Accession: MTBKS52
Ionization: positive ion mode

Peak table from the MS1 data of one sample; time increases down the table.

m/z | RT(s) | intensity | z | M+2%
101.507 | 909 | 4.2e1 | - | -
632.608 | 909 | 3.8e1 | - | -
638.650 | 909 | 2.9e1 | - | -
467.285 | 909 | 2.4e1 | - | -
605.580 | 909 | 1.9e1 | - | -
498.510 | 909 | 1.7e1 | - | -
454.437 | 909 | 1.4e1 | - | -
556.591 | 909 | 1.1e1 | - | -
186.982 | 910 | 6.1e1 | - | -
564.540 | 910 | 4.5e1 | - | -
620.604 | 910 | 3.5e1 | - | -
610.615 | 910 | 3.2e1 | - | -
117.962 | 910 | 2.9e1 | - | -
156.992 | 910 | 2.4e1 | - | -
146.982 | 910 | 2.0e1 | - | -
714.677 | 910 | 1.6e1 | - | -
113.516 | 910 | 1.5e1 | - | -
927.240 | 910 | 1.4e1 | - | -
245.879 | 910 | 4.4e1 | 1 | -
566.557 | 910 | 4.3e1 | - | -
594.592 | 910 | 4.2e1 | - | -
552.544 | 910 | 4.0e1 | - | -
534.504 | 910 | 3.6e1 | - | -
508.488 | 910 | 3.2e1 | - | -
676.660 | 910 | 2.5e1 | - | -
579.562 | 910 | 2.4e1 | - | -
472.333 | 910 | 2.2e1 | - | -
678.689 | 910 | 1.9e1 | - | -
167.989 | 910 | 1.9e1 | - | -
124.967 | 910 | 1.6e1 | - | -
548.518 | 911 | 4.4e1 | - | -
520.479 | 911 | 3.6e1 | - | -
138.978 | 911 | 3.1e1 | - | -
617.409 | 911 | 2.7e1 | - | -
110.017 | 911 | 2.1e1 | - | -
694.705 | 911 | 1.9e1 | - | -
102.507 | 911 | 1.4e1 | - | -
142.991 | 911 | 4.2e1 | - | -
114.014 | 911 | 2.7e1 | - | -
516.362 | 911 | 2.1e1 | - | -
577.539 | 911 | 1.8e1 | - | -
639.655 | 911 | 1.7e1 | - | -
555.557 | 911 | 1.6e1 | - | -
441.298 | 911 | 1.5e1 | - | -
137.969 | 911 | 1.3e1 | - | -
530.464 | 911 | 1.2e1 | - | -
115.966 | 912 | 6.0e1 | - | -
648.637 | 912 | 3.2e1 | - | -
313.904 | 912 | 1.9e1 | - | -
497.487 | 912 | 1.7e1 | - | -
533.488 | 912 | 1.6e1 | - | -
700.680 | 912 | 1.3e1 | - | -
471.331 | 912 | 4.9e1 | - | -
580.572 | 912 | 4.0e1 | - | -
610.632 | 912 | 2.8e1 | - | -
518.469 | 912 | 2.3e1 | - | -
687.656 | 912 | 1.7e1 | - | -
515.350 | 913 | 5.2e1 | - | -
165.992 | 913 | 4.6e1 | - | -
632.600 | 913 | 3.9e1 | - | -
672.639 | 913 | 3.1e1 | - | -
565.551 | 913 | 2.8e1 | - | -
185.987 | 913 | 1.7e1 | - | -
562.532 | 913 | 4.7e1 | - | -
580.584 | 913 | 4.4e1 | - | -
554.558 | 913 | 4.0e1 | - | -
520.495 | 913 | 2.6e1 | - | -
652.672 | 913 | 2.4e1 | - | -
467.272 | 913 | 2.3e1 | - | -
188.980 | 913 | 1.6e1 | - | -
207.018 | 913 | 1.5e1 | - | -
258.908 | 913 | 1.4e1 | - | -
522.496 | 914 | 4.3e1 | - | -
660.625 | 914 | 3.3e1 | 1 | -
100.960 | 914 | 2.5e1 | - | -
597.611 | 914 | 2.0e1 | - | -
583.600 | 914 | 1.9e1 | - | -
591.564 | 914 | 1.9e1 | - | -
663.643 | 914 | 1.8e1 | - | -
603.405 | 914 | 1.8e1 | - | -
103.961 | 914 | 1.5e1 | - | -
629.171 | 914 | 1.2e1 | - | -
113.516 | 914 | 1.1e1 | - | -
541.211 | 914 | 6.2e1 | - | -
578.568 | 914 | 4.8e1 | - | -
534.498 | 914 | 4.5e1 | - | -
588.553 | 914 | 2.9e1 | - | -
635.631 | 914 | 2.8e1 | - | -
413.273 | 914 | 2.5e1 | - | -
551.534 | 914 | 2.3e1 | - | -
704.700 | 914 | 1.6e1 | - | -
662.661 | 915 | 2.6e1 | - | -
244.886 | 915 | 2.3e1 | - | -
449.261 | 915 | 2.2e1 | - | -
145.958 | 915 | 4.5e1 | - | -
510.505 | 915 | 4.4e1 | - | -
450.376 | 915 | 2.2e1 | - | -
586.527 | 915 | 2.0e1 | - | -
668.616 | 915 | 1.8e1 | - | -
229.138 | 915 | 1.6e1 | - | -
514.528 | 915 | 1.4e1 | - | -
620.611 | 916 | 4.8e1 | - | -
592.573 | 916 | 4.3e1 | - | -
560.517 | 916 | 4.2e1 | - | -
506.469 | 916 | 3.5e1 | - | -
546.503 | 916 | 2.7e1 | - | -
555.564 | 916 | 2.7e1 | - | -
658.642 | 916 | 2.6e1 | - | -
110.019 | 916 | 1.7e1 | - | -
422.344 | 916 | 1.5e1 | - | -
528.539 | 916 | 1.3e1 | - | -
578.557 | 916 | 5.4e1 | - | -
182.961 | 916 | 5.0e1 | - | -
576.547 | 916 | 3.7e1 | - | -
582.590 | 916 | 3.4e1 | - | -
618.590 | 916 | 3.4e1 | 1 | -
512.509 | 916 | 3.0e1 | - | -
607.600 | 916 | 3.0e1 | - | -
600.540 | 916 | 2.4e1 | - | -
678.681 | 916 | 1.8e1 | - | -
800.546 | 917 | 3.4e1 | - | -
588.543 | 917 | 3.2e1 | - | -
567.564 | 917 | 2.7e1 | - | -
539.535 | 917 | 2.6e1 | - | -
595.598 | 917 | 1.9e1 | - | -
598.484 | 917 | 1.9e1 | - | -
103.957 | 917 | 1.9e1 | - | -
625.641 | 917 | 1.9e1 | - | -
113.520 | 917 | 1.7e1 | - | -
571.492 | 917 | 1.3e1 | - | -
622.636 | 917 | 4.9e1 | - | -
636.638 | 917 | 3.9e1 | - | -
662.649 | 917 | 3.4e1 | - | -
688.661 | 917 | 2.7e1 | - | -
553.560 | 917 | 2.4e1 | - | -
675.659 | 917 | 1.8e1 | - | -
659.624 | 917 | 1.7e1 | - | -
684.623 | 917 | 1.7e1 | - | -
601.552 | 917 | 1.6e1 | - | -
499.506 | 917 | 1.3e1 | - | -
639.648 | 918 | 1.5e1 | - | -
101.964 | 918 | 1.5e1 | - | -
799.527 | 918 | 5.6e1 | - | -
552.547 | 918 | 5.6e1 | - | -
616.575 | 918 | 4.2e1 | - | -
482.472 | 918 | 3.2e1 | - | -
638.660 | 918 | 2.9e1 | - | -
676.673 | 918 | 2.9e1 | - | -
605.572 | 918 | 2.7e1 | - | -
100.956 | 918 | 2.4e1 | - | -
125.970 | 918 | 1.5e1 | - | -
504.450 | 918 | 1.2e1 | - | -
536.511 | 919 | 5.2e1 | - | -
646.625 | 919 | 3.8e1 | - | -
529.254 | 919 | 3.3e1 | - | -
565.548 | 919 | 3.3e1 | - | -
567.572 | 919 | 2.0e1 | - | -
653.649 | 919 | 1.5e1 | - | -
241.889 | 919 | 1.5e1 | - | -
513.535 | 919 | 1.5e1 | - | -
740.669 | 919 | 1.3e1 | - | -
594.592 | 919 | 5.1e1 | - | -
604.581 | 919 | 4.3e1 | - | -
630.596 | 919 | 2.9e1 | - | -
651.664 | 919 | 2.3e1 | - | -
640.569 | 919 | 2.0e1 | - | -
495.464 | 919 | 1.9e1 | - | -
273.161 | 919 | 1.7e1 | - | -
484.488 | 919 | 1.6e1 | - | -
589.411 | 919 | 1.2e1 | - | -
677.620 | 919 | 1.2e1 | - | -
587.525 | 919 | 1.1e1 | - | -
538.532 | 920 | 6.2e1 | - | -
540.551 | 920 | 5.1e1 | - | -
674.654 | 920 | 3.3e1 | - | -
494.469 | 920 | 2.9e1 | - | -
628.575 | 920 | 2.8e1 | - | -
599.397 | 920 | 1.6e1 | - | -
470.480 | 920 | 1.5e1 | - | -
621.617 | 920 | 2.8e1 | - | -
146.981 | 920 | 2.4e1 | - | -
506.473 | 920 | 2.4e1 | - | -
515.356 | 920 | 2.2e1 | - | -
542.559 | 920 | 2.2e1 | - | -
633.613 | 920 | 1.9e1 | - | -
701.671 | 920 | 1.3e1 | - | -
186.980 | 921 | 5.3e1 | - | -
590.558 | 921 | 5.2e1 | - | -
510.500 | 921 | 4.4e1 | 1 | -
574.531 | 921 | 3.7e1 | - | -
138.978 | 921 | 3.1e1 | - | -
666.663 | 921 | 2.7e1 | - | -
553.554 | 921 | 2.4e1 | - | -
647.612 | 921 | 2.2e1 | - | -
670.631 | 921 | 2.2e1 | - | -
556.582 | 921 | 1.8e1 | - | -
506.246 | 921 | 1.7e1 | - | -
167.989 | 921 | 1.7e1 | - | -
689.667 | 921 | 1.5e1 | - | -
513.522 | 921 | 1.3e1 | - | -
